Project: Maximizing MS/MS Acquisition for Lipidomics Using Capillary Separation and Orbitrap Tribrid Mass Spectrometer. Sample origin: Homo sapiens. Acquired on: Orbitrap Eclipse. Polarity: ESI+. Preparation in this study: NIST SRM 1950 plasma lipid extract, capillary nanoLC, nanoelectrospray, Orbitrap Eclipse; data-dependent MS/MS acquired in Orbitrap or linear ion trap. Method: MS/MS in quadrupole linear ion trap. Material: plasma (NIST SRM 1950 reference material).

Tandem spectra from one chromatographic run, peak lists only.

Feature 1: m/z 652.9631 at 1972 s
[637.260]=19 | [635.486]=7 | [586.086]=14 | [585.742]=23 | [581.238]=14 | [559.004]=8 | [554.013]=100 | [553.531]=5 | [543.951]=5 | [526.918]=46 | [525.038]=6 | [515.679]=7 | [511.901]=56 | [511.072]=6 | [485.574]=4 | [484.966]=18 | [483.928]=6 | [470.014]=40 | [468.962]=13 | [442.713]=19 | [428.246]=6 | [427.719]=12 | [401.671]=12 | [358.198]=5 | [357.765]=7 | [357.022]=6 | [356.306]=6 | [123.034]=5

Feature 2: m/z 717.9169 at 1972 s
[699.735]=6 | [607.980]=19 | [593.865]=13 | [580.988]=26 | [565.955]=13 | [544.923]=14 | [539.053]=8 | [523.742]=14 | [521.824]=7 | [517.742]=7 | [517.025]=16 | [513.175]=14 | [512.812]=28 | [511.735]=6 | [498.795]=7 | [494.915]=6 | [485.773]=19 | [471.043]=17 | [470.713]=23 | [443.763]=15 | [428.708]=26 | [402.028]=6 | [400.768]=7 | [386.863]=37 | [384.657]=6 | [359.049]=6 | [184.024]=100 | [104.034]=6

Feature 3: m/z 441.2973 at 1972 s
[385.183]=10 | [384.126]=4 | [381.469]=8 | [381.037]=7 | [352.127]=31 | [328.158]=4 | [315.107]=8 | [265.129]=5 | [231.110]=4 | [203.161]=5 | [201.916]=3 | [199.243]=5 | [181.007]=7 | [159.060]=26 | [153.152]=6 | [149.041]=4 | [134.997]=4 | [127.015]=5 | [123.128]=6 | [121.090]=5 | [111.006]=5 | [109.115]=5 | [101.028]=4 | [98.998]=100 | [83.080]=8 | [71.094]=3 | [69.074]=6 | [56.958]=5

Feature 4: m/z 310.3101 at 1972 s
[292.271]=8 | [275.298]=7 | [268.171]=7 | [265.065]=25 | [251.067]=7 | [233.191]=7 | [222.015]=8 | [205.087]=8 | [184.011]=8 | [176.950]=8 | [163.038]=18 | [149.013]=14 | [134.935]=6 | [123.134]=16 | [121.132]=8 | [114.030]=7 | [111.137]=16 | [107.083]=8 | [101.006]=100 | [96.948]=35 | [95.043]=17 | [80.989]=20 | [71.076]=22 | [68.988]=26 | [67.010]=9 | [60.061]=9 | [59.005]=57 | [57.000]=41

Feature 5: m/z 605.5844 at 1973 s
[588.639]=73 | [572.097]=6 | [571.544]=56 | [570.525]=8 | [550.427]=3 | [500.691]=4 | [384.867]=3 | [347.343]=28 | [346.322]=38 | [300.269]=39 | [299.889]=8 | [299.285]=23 | [284.333]=18 | [268.259]=4 | [266.331]=100 | [265.927]=8 | [254.291]=4 | [247.281]=4 | [202.137]=5 | [125.082]=3 | [123.110]=4 | [109.095]=5 | [97.082]=10 | [95.132]=11 | [86.025]=3 | [85.072]=6 | [81.094]=12 | [69.013]=7

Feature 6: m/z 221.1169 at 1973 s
[207.980]=6 | [207.010]=6 | [204.231]=3 | [180.028]=11 | [178.958]=5 | [176.125]=5 | [166.102]=7 | [162.033]=8 | [152.012]=5 | [148.003]=3 | [137.976]=10 | [136.963]=5 | [134.044]=4 | [123.137]=3 | [109.995]=3 | [105.972]=3 | [96.973]=3 | [96.055]=8 | [94.971]=7 | [94.126]=3 | [93.021]=4 | [91.033]=100 | [86.963]=5 | [75.925]=3 | [74.990]=4 | [74.002]=52 | [73.025]=99 | [57.013]=8

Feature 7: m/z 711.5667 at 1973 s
[676.138]=3 | [655.461]=17 | [652.465]=3 | [603.489]=2 | [599.915]=3 | [599.456]=18 | [598.350]=3 | [597.442]=2 | [571.134]=2 | [570.558]=100 | [570.077]=2 | [528.631]=3 | [479.772]=2 | [451.241]=2 | [441.263]=2 | [431.320]=2 | [380.755]=5 | [354.133]=2 | [342.206]=2 | [313.279]=2 | [311.087]=2 | [225.158]=6 | [167.144]=4 | [149.182]=2 | [123.136]=3 | [120.992]=2 | [91.120]=2 | [85.086]=2

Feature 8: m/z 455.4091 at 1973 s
[437.313]=8 | [413.936]=7 | [412.804]=8 | [402.271]=8 | [397.486]=7 | [397.005]=7 | [383.315]=9 | [378.867]=7 | [373.685]=7 | [358.049]=20 | [355.877]=10 | [339.128]=9 | [316.860]=6 | [285.112]=13 | [269.230]=11 | [231.056]=100 | [219.006]=9 | [201.763]=7 | [195.080]=8 | [189.143]=8 | [185.220]=13 | [167.190]=11 | [143.059]=8 | [139.007]=7 | [110.969]=8 | [97.045]=12 | [83.027]=7 | [57.038]=7

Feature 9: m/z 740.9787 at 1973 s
[618.372]=3 | [617.905]=8 | [617.598]=3 | [593.473]=8 | [575.850]=4 | [575.152]=4 | [535.775]=9 | [522.989]=4 | [509.007]=3 | [508.508]=3 | [495.505]=3 | [493.816]=8 | [467.541]=9 | [466.960]=3 | [463.432]=3 | [452.131]=3 | [438.914]=3 | [415.071]=3 | [369.951]=3 | [359.002]=8 | [299.117]=2 | [265.333]=3 | [185.937]=7 | [185.033]=15 | [183.998]=100 | [148.861]=3 | [124.932]=5 | [86.054]=5

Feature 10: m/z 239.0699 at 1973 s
[239.067]=100 | [221.079]=62 | [210.919]=4 | [183.191]=4 | [164.968]=4 | [163.025]=4 | [161.074]=5 | [151.051]=4 | [137.056]=4 | [135.059]=4 | [133.092]=5 | [123.079]=10 | [119.014]=6 | [111.131]=4 | [109.149]=7 | [104.994]=19 | [97.110]=5 | [95.080]=8 | [90.985]=34 | [85.049]=5 | [83.061]=4 | [81.078]=7 | [73.092]=32 | [70.981]=5 | [58.914]=4 | [56.935]=19 | [54.995]=5 | [44.915]=22

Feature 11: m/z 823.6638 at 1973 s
[765.568]=1 | [764.662]=67 | [749.622]=1 | [641.136]=3 | [640.637]=100 | [640.307]=5 | [626.381]=2 | [618.957]=2 | [600.601]=3 | [392.176]=1 | [206.018]=1 | [185.124]=12 | [184.105]=81 | [162.955]=1 | [146.901]=8 | [125.086]=2 | [87.010]=1 | [86.045]=13 | [71.032]=2

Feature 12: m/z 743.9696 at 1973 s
[725.770]=7 | [701.970]=7 | [621.409]=10 | [620.884]=77 | [578.959]=20 | [561.999]=7 | [538.940]=100 | [537.934]=8 | [525.804]=19 | [514.713]=6 | [511.893]=80 | [496.891]=65 | [483.792]=5 | [470.106]=21 | [468.916]=8 | [468.440]=7 | [454.820]=43 | [441.804]=7 | [428.706]=6 | [427.699]=38 | [426.677]=11 | [412.830]=41 | [400.822]=7 | [399.728]=18 | [384.740]=20 | [356.755]=8 | [185.095]=6 | [184.093]=40

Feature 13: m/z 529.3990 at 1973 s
[524.933]=3 | [513.700]=3 | [513.223]=2 | [512.806]=2 | [512.382]=24 | [494.285]=3 | [474.451]=5 | [430.036]=3 | [369.359]=12 | [369.053]=4 | [347.347]=3 | [341.273]=2 | [305.816]=2 | [258.055]=2 | [202.137]=4 | [190.192]=3 | [185.190]=17 | [184.884]=14 | [184.012]=100 | [156.018]=4 | [125.053]=5 | [105.134]=20 | [104.116]=64 | [101.914]=8 | [81.034]=3 | [71.007]=2 | [69.035]=2 | [59.929]=2

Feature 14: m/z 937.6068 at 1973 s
[860.556]=2 | [837.805]=1 | [793.436]=1 | [778.728]=1 | [760.648]=14 | [754.543]=1 | [734.327]=1 | [654.781]=2 | [653.597]=1 | [652.960]=1 | [652.559]=2 | [636.500]=3 | [614.624]=3 | [421.105]=1 | [343.956]=1 | [306.994]=1 | [306.004]=100 | [303.946]=2 | [297.938]=1 | [289.913]=2 | [283.160]=1 | [259.021]=2 | [247.011]=1 | [205.988]=5 | [184.068]=2 | [146.893]=2 | [104.097]=14 | [86.062]=4

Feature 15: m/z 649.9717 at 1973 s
[631.691]=16 | [613.676]=8 | [601.631]=3 | [549.956]=1 | [283.264]=12 | [282.255]=14 | [265.264]=82 | [264.311]=100 | [253.231]=8 | [252.229]=10

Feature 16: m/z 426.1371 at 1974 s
[409.286]=3 | [408.279]=3 | [383.922]=17 | [373.842]=3 | [369.872]=4 | [356.328]=10 | [355.759]=90 | [354.957]=4 | [354.363]=4 | [349.044]=17 | [312.094]=5 | [289.048]=14 | [285.267]=3 | [271.000]=26 | [247.054]=11 | [242.948]=3 | [228.993]=100 | [228.187]=3 | [202.134]=4 | [183.996]=3 | [121.132]=3 | [108.993]=3 | [101.127]=15 | [98.969]=5 | [94.986]=4 | [85.110]=4 | [84.113]=3 | [71.074]=4

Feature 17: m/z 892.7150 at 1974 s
[892.723]=52 | [833.643]=39 | [832.661]=2 | [807.604]=3 | [748.767]=2 | [710.722]=2 | [709.665]=91 | [688.249]=2 | [687.669]=29 | [670.712]=2 | [624.589]=4 | [602.465]=2 | [586.781]=2 | [573.292]=2 | [553.925]=2 | [493.488]=2 | [465.273]=5 | [426.413]=2 | [263.159]=2 | [184.066]=100 | [183.004]=3 | [146.935]=43 | [131.108]=2 | [109.081]=2 | [97.016]=2 | [95.061]=2 | [86.091]=16 | [80.973]=2

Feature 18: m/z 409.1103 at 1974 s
[391.095]=10 | [373.260]=3 | [365.340]=3 | [354.888]=6 | [353.092]=4 | [340.054]=4 | [297.159]=4 | [293.248]=5 | [285.244]=5 | [284.894]=4 | [282.298]=4 | [270.998]=51 | [245.051]=4 | [238.948]=8 | [230.863]=6 | [229.019]=100 | [227.153]=5 | [221.157]=3 | [153.122]=4 | [149.148]=9 | [144.953]=5 | [135.181]=3 | [125.025]=10 | [94.944]=4 | [80.925]=5 | [71.077]=9 | [69.054]=6 | [56.983]=13

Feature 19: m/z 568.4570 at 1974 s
[550.681]=4 | [550.371]=10 | [533.448]=3 | [532.507]=7 | [522.537]=4 | [522.204]=3 | [515.222]=5 | [497.991]=3 | [494.426]=4 | [450.221]=5 | [442.044]=3 | [440.960]=5 | [368.385]=100 | [311.147]=19 | [284.142]=4 | [266.261]=6 | [225.024]=4 | [210.037]=3 | [184.039]=11 | [123.148]=17 | [110.979]=3 | [103.858]=4 | [102.071]=10 | [98.979]=4 | [97.046]=4 | [86.056]=4 | [85.070]=3 | [81.976]=3

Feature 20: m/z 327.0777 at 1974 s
[310.878]=3 | [310.044]=7 | [282.107]=2 | [267.831]=3 | [257.036]=6 | [252.014]=6 | [240.139]=3 | [238.999]=100 | [234.118]=9 | [229.947]=5 | [228.963]=4 | [227.128]=3 | [225.017]=34 | [221.904]=3 | [221.076]=77 | [210.131]=2 | [181.038]=2 | [175.059]=3 | [171.963]=2 | [153.858]=5 | [152.967]=4 | [98.955]=19 | [96.070]=5 | [91.030]=9 | [73.009]=9 | [71.049]=4 | [61.890]=3 | [56.951]=12

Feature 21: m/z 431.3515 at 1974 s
[413.412]=18 | [375.233]=15 | [361.092]=91 | [360.046]=19 | [359.030]=22 | [345.000]=21 | [343.117]=9 | [333.101]=9 | [326.757]=10 | [227.036]=9 | [217.148]=10 | [207.154]=13 | [203.031]=10 | [193.083]=16 | [166.988]=100 | [166.011]=9 | [164.993]=23 | [150.946]=17 | [148.991]=20 | [122.855]=9 | [95.075]=17 | [91.010]=29 | [85.120]=8 | [83.044]=8 | [81.015]=10 | [73.031]=30 | [71.001]=14 | [57.005]=15

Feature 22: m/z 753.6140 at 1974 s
[670.585]=2 | [570.519]=6 | [186.126]=11 | [185.013]=29 | [184.108]=100 | [125.014]=1 | [86.074]=3

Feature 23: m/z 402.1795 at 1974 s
[314.084]=38 | [313.056]=5 | [299.981]=57 | [299.271]=6 | [298.963]=10 | [296.110]=80 | [295.066]=30 | [281.987]=8 | [281.043]=6 | [240.101]=72 | [239.042]=48 | [228.079]=15 | [227.039]=13 | [226.051]=100 | [225.001]=99 | [222.093]=59 | [221.097]=45 | [185.002]=18 | [171.184]=18 | [168.071]=18 | [166.870]=25 | [150.003]=17 | [149.088]=32 | [128.976]=15 | [100.038]=32 | [99.114]=77 | [91.048]=15 | [73.057]=22

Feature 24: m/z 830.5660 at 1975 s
[812.664]=2 | [771.574]=14 | [706.750]=1 | [671.594]=5 | [670.649]=1 | [650.791]=1 | [650.433]=3 | [648.058]=4 | [647.571]=51 | [647.141]=2 | [646.561]=1 | [632.604]=2 | [625.562]=7 | [265.264]=2 | [264.270]=4 | [185.072]=14 | [184.070]=100 | [146.987]=11 | [133.115]=1 | [124.997]=2 | [86.096]=8 | [71.019]=1

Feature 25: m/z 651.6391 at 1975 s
[633.822]=11 | [633.495]=18 | [615.666]=7 | [603.610]=5 | [584.068]=4 | [552.021]=27 | [524.901]=12 | [513.794]=4 | [509.889]=9 | [468.114]=8 | [467.725]=4 | [440.946]=5 | [425.768]=9 | [384.119]=4 | [383.710]=6 | [355.749]=4 | [284.259]=14 | [283.263]=24 | [282.273]=5 | [267.280]=27 | [266.325]=100 | [265.934]=5 | [264.324]=68 | [253.273]=11 | [184.158]=5 | [111.062]=5 | [109.103]=4 | [80.999]=4

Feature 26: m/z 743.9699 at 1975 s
[704.022]=5 | [622.760]=17 | [621.812]=9 | [580.836]=9 | [541.024]=35 | [538.973]=5 | [528.404]=4 | [527.731]=5 | [514.151]=7 | [513.760]=17 | [498.712]=9 | [497.933]=5 | [485.977]=5 | [471.827]=11 | [456.863]=9 | [429.718]=5 | [429.417]=4 | [428.801]=6 | [414.783]=10 | [386.677]=6 | [358.751]=5 | [286.873]=4 | [286.294]=100 | [184.897]=8 | [184.038]=78 | [146.992]=4 | [104.135]=4 | [86.037]=10

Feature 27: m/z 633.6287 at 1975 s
[615.682]=24 | [603.524]=4 | [577.616]=3 | [551.990]=9 | [524.765]=3 | [511.036]=3 | [509.791]=7 | [482.726]=2 | [467.851]=6 | [427.105]=2 | [397.808]=2 | [384.471]=3 | [383.892]=8 | [285.146]=5 | [284.218]=17 | [283.305]=12 | [282.246]=6 | [278.200]=3 | [266.316]=67 | [265.301]=100 | [264.219]=48 | [254.190]=4 | [253.287]=9 | [252.196]=4 | [202.065]=4 | [121.032]=2 | [97.082]=2 | [83.017]=2

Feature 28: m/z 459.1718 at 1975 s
[383.288]=100 | [356.178]=11 | [310.086]=7 | [300.171]=68 | [299.046]=41 | [296.170]=28 | [294.984]=9 | [284.945]=10 | [282.176]=11 | [246.202]=8 | [240.145]=43 | [239.832]=9 | [239.128]=55 | [227.974]=9 | [226.989]=14 | [225.993]=51 | [225.038]=91 | [222.071]=52 | [221.114]=45 | [168.037]=17 | [167.019]=35 | [159.014]=58 | [149.893]=24 | [149.016]=56 | [146.909]=6 | [91.024]=22 | [74.003]=6 | [72.976]=14

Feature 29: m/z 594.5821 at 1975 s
[576.622]=10 | [544.234]=4 | [499.136]=4 | [429.025]=6 | [415.690]=3 | [414.886]=5 | [412.743]=4 | [401.655]=4 | [358.871]=3 | [357.040]=4 | [328.303]=68 | [327.309]=6 | [311.133]=11 | [310.709]=5 | [310.368]=100 | [310.033]=3 | [283.318]=4 | [282.291]=5 | [236.193]=4 | [184.023]=12 | [179.088]=5 | [122.984]=4 | [104.025]=8 | [95.103]=7 | [86.081]=3 | [85.076]=3 | [71.030]=5 | [68.929]=4

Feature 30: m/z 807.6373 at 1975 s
[748.520]=7 | [624.583]=14 | [623.547]=1 | [602.617]=1 | [185.018]=14 | [184.006]=100 | [146.993]=5 | [124.987]=2 | [86.066]=5

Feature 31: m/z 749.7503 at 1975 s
[744.314]=3 | [630.596]=38 | [625.576]=60 | [612.755]=7 | [608.638]=3 | [603.836]=9 | [603.507]=9 | [600.812]=2 | [511.479]=3 | [510.497]=2 | [505.300]=2 | [483.526]=3 | [386.208]=3 | [366.254]=4 | [364.401]=2 | [282.188]=14 | [265.084]=6 | [252.254]=14 | [197.223]=3 | [186.142]=6 | [185.125]=16 | [184.022]=100 | [163.165]=2 | [146.967]=31 | [96.938]=2 | [95.056]=3 | [86.110]=5 | [79.042]=3

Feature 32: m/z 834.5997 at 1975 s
[775.583]=6 | [651.597]=13 | [184.080]=100 | [146.926]=3 | [124.961]=2 | [86.066]=6

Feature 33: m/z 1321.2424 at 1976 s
[1188.753]=1 | [1046.412]=1 | [824.899]=1 | [725.286]=1 | [673.637]=39 | [672.665]=98 | [672.108]=12 | [671.584]=100 | [670.734]=42 | [469.058]=1 | [264.203]=4 | [179.129]=1 | [146.845]=2

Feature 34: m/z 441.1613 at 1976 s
[423.410]=5 | [385.114]=11 | [381.336]=17 | [371.009]=9 | [356.809]=21 | [352.103]=33 | [341.344]=8 | [329.088]=7 | [328.250]=5 | [327.918]=6 | [315.276]=9 | [265.120]=8 | [203.054]=10 | [199.081]=10 | [181.105]=17 | [159.066]=17 | [153.066]=12 | [127.064]=7 | [121.114]=10 | [111.045]=6 | [109.142]=7 | [99.043]=100 | [97.094]=8 | [95.134]=9 | [83.054]=5 | [81.083]=6 | [69.019]=6 | [56.941]=7

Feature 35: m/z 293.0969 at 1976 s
[275.074]=11 | [233.291]=5 | [223.098]=5 | [219.072]=4 | [197.001]=17 | [195.006]=4 | [193.176]=5 | [174.974]=5 | [167.094]=4 | [163.150]=4 | [153.029]=4 | [150.957]=5 | [148.972]=26 | [134.971]=4 | [133.043]=4 | [123.005]=100 | [119.126]=4 | [113.113]=4 | [111.055]=9 | [107.089]=7 | [101.080]=81 | [97.052]=4 | [95.134]=11 | [83.078]=6 | [81.043]=7 | [70.918]=5 | [68.980]=5 | [57.001]=11

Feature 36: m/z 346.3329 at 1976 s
[346.330]=100 | [329.080]=7 | [318.010]=14 | [298.278]=5 | [286.090]=7 | [269.240]=15 | [257.252]=6 | [246.137]=5 | [199.172]=10 | [149.020]=12 | [145.093]=9 | [123.144]=8 | [121.126]=13 | [113.083]=6 | [111.100]=9 | [110.134]=5 | [103.069]=6 | [101.940]=12 | [101.021]=8 | [100.031]=6 | [87.057]=12 | [83.878]=7 | [73.086]=7 | [71.033]=6 | [68.986]=7 | [60.076]=6 | [57.005]=12 | [54.918]=7

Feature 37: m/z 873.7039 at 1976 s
[873.716]=12 | [814.855]=3 | [690.633]=3 | [635.379]=2 | [630.838]=2 | [577.365]=1 | [576.363]=3 | [575.490]=1 | [511.468]=1 | [313.271]=1 | [186.084]=18 | [185.149]=31 | [184.064]=100 | [125.071]=3 | [104.107]=2 | [98.900]=2 | [86.028]=7

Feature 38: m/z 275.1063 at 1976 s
[257.244]=38 | [231.198]=6 | [217.056]=13 | [205.109]=10 | [201.190]=19 | [197.056]=60 | [187.192]=9 | [175.077]=6 | [173.132]=7 | [164.966]=9 | [163.049]=8 | [158.848]=6 | [149.034]=26 | [144.995]=7 | [137.108]=9 | [135.073]=23 | [133.096]=8 | [123.085]=30 | [121.056]=17 | [119.161]=8 | [111.086]=21 | [105.049]=100 | [95.057]=14 | [83.077]=9 | [81.094]=10 | [71.088]=10 | [69.004]=9 | [56.961]=10

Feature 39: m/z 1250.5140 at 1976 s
[1172.778]=16 | [1140.318]=12 | [1018.508]=26 | [976.191]=16 | [930.536]=16 | [894.200]=18 | [824.300]=15 | [810.296]=17 | [762.306]=12 | [750.094]=20 | [726.496]=16 | [620.855]=76 | [598.937]=13 | [578.442]=16 | [577.306]=22 | [567.546]=14 | [562.975]=11 | [523.860]=12 | [510.878]=13 | [509.962]=13 | [499.779]=12 | [483.826]=13 | [469.910]=14 | [464.711]=12 | [427.894]=14 | [354.373]=12 | [264.190]=100 | [262.109]=15

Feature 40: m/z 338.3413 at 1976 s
[326.697]=17 | [284.165]=27 | [276.940]=25 | [267.121]=18 | [249.190]=31 | [227.220]=50 | [213.144]=57 | [210.031]=55 | [209.114]=37 | [182.190]=39 | [165.034]=26 | [149.105]=26 | [147.050]=21 | [134.983]=29 | [121.050]=17 | [114.121]=30 | [111.114]=27 | [102.140]=22 | [100.111]=84 | [97.118]=31 | [95.022]=25 | [87.970]=25 | [84.079]=23 | [83.020]=40 | [81.012]=28 | [69.083]=44 | [57.920]=18 | [56.898]=100

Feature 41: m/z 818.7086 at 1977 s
[800.655]=1 | [759.564]=4 | [635.500]=3 | [187.039]=2 | [186.049]=25 | [185.049]=31 | [184.138]=100 | [183.783]=3 | [125.004]=3 | [87.095]=1 | [86.118]=6

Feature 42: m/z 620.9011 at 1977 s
[556.191]=29 | [555.836]=34 | [537.980]=100 | [528.991]=19 | [524.952]=17 | [513.900]=58 | [511.158]=22 | [510.799]=42 | [495.959]=61 | [472.073]=28 | [471.755]=21 | [468.691]=36 | [453.909]=54 | [444.974]=35 | [443.828]=16 | [430.008]=60 | [428.952]=20 | [426.747]=59 | [425.877]=18 | [411.987]=25 | [402.776]=22 | [402.297]=16 | [401.735]=19 | [387.888]=46 | [387.033]=21 | [386.688]=28 | [359.689]=33 | [265.181]=21

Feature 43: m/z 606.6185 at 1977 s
[589.651]=27 | [572.628]=4 | [551.378]=45 | [535.837]=2 | [495.983]=3 | [495.276]=100 | [439.239]=29 | [438.714]=2 | [383.339]=8 | [348.276]=2 | [347.203]=5 | [341.390]=9 | [340.332]=7 | [327.254]=3 | [300.163]=3 | [299.194]=2 | [285.286]=7 | [284.264]=7 | [267.220]=25 | [266.303]=27 | [137.127]=2 | [122.968]=3 | [111.144]=2 | [109.128]=2 | [97.131]=2 | [95.094]=3 | [85.089]=2 | [81.015]=3

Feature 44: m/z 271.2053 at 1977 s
[253.199]=15 | [243.143]=10 | [229.268]=15 | [228.913]=19 | [214.963]=16 | [210.927]=15 | [201.211]=15 | [198.994]=10 | [197.152]=15 | [169.002]=11 | [161.003]=17 | [159.049]=15 | [155.007]=21 | [147.100]=36 | [141.956]=100 | [130.126]=39 | [109.070]=29 | [107.039]=10 | [100.988]=21 | [98.956]=25 | [97.135]=15 | [95.087]=31 | [87.993]=45 | [81.009]=22 | [71.046]=22 | [68.985]=15 | [56.986]=42 | [54.952]=37

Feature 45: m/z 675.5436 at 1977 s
[657.520]=5 | [621.782]=3 | [575.247]=3 | [562.465]=1 | [557.019]=2 | [551.943]=7 | [537.079]=1 | [525.554]=2 | [524.766]=3 | [524.029]=1 | [509.850]=7 | [496.788]=2 | [482.901]=3 | [467.749]=5 | [440.957]=3 | [398.808]=3 | [384.140]=2 | [383.698]=4 | [339.361]=3 | [338.335]=3 | [290.350]=2 | [265.274]=5 | [264.325]=11 | [185.002]=2 | [184.041]=100 | [124.938]=2 | [121.118]=2 | [85.910]=3

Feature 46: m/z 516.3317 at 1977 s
[499.477]=4 | [499.135]=4 | [457.256]=4 | [429.016]=2 | [423.685]=4 | [422.000]=4 | [414.189]=2 | [404.299]=3 | [355.286]=30 | [327.203]=9 | [320.367]=2 | [316.893]=2 | [295.078]=4 | [280.905]=3 | [230.137]=2 | [149.103]=4 | [135.110]=5 | [123.133]=2 | [120.885]=2 | [119.068]=27 | [104.986]=2 | [102.112]=100 | [97.121]=2 | [82.974]=3 | [80.959]=2 | [73.923]=4 | [59.898]=2 | [56.935]=3

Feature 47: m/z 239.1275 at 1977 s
[221.058]=100 | [197.142]=6 | [193.071]=4 | [183.011]=6 | [179.069]=7 | [168.994]=5 | [165.128]=6 | [160.992]=5 | [155.054]=7 | [147.099]=5 | [133.150]=12 | [123.115]=17 | [121.055]=7 | [119.000]=11 | [109.040]=10 | [105.000]=22 | [97.092]=10 | [95.051]=14 | [91.049]=69 | [89.020]=19 | [84.912]=7 | [80.998]=13 | [72.976]=25 | [71.071]=4 | [69.096]=8 | [58.972]=8 | [56.966]=23 | [54.941]=6

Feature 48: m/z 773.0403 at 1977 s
[649.622]=7 | [540.130]=6 | [507.966]=7 | [423.811]=7 | [370.428]=8 | [370.014]=27 | [369.149]=23 | [356.052]=7 | [354.981]=9 | [314.125]=8 | [313.145]=12 | [299.994]=33 | [299.020]=54 | [296.056]=25 | [295.114]=42 | [281.042]=11 | [239.985]=39 | [239.092]=100 | [225.971]=35 | [225.014]=71 | [222.078]=38 | [221.037]=77 | [184.073]=46 | [167.957]=7 | [167.025]=32 | [150.075]=6 | [149.129]=30 | [73.066]=8

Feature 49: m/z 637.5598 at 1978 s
[620.376]=9 | [619.692]=39 | [602.572]=28 | [583.964]=6 | [581.237]=100 | [579.724]=5 | [525.828]=5 | [525.175]=29 | [499.861]=5 | [471.278]=6 | [469.155]=9 | [429.691]=6 | [413.661]=5 | [400.694]=5 | [393.246]=6 | [387.717]=7 | [384.893]=5 | [357.717]=5 | [355.335]=5 | [340.375]=14 | [340.025]=7 | [339.298]=13 | [338.220]=19 | [337.262]=14 | [295.212]=5 | [264.250]=6 | [177.119]=7 | [94.996]=6

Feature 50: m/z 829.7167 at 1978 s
[771.512]=26 | [671.614]=7 | [670.771]=2 | [650.623]=2 | [648.139]=2 | [647.566]=52 | [632.772]=2 | [625.532]=9 | [570.613]=6 | [489.175]=1 | [348.824]=1 | [282.116]=1 | [186.073]=2 | [185.077]=10 | [184.038]=100 | [146.934]=11 | [124.928]=3 | [104.096]=1 | [86.073]=13 | [70.930]=1

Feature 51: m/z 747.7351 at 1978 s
[630.611]=2 | [623.493]=9 | [606.597]=5 | [601.428]=3 | [515.691]=1 | [264.086]=3 | [184.994]=16 | [183.975]=100 | [146.979]=3 | [125.054]=2 | [93.074]=1 | [86.039]=3
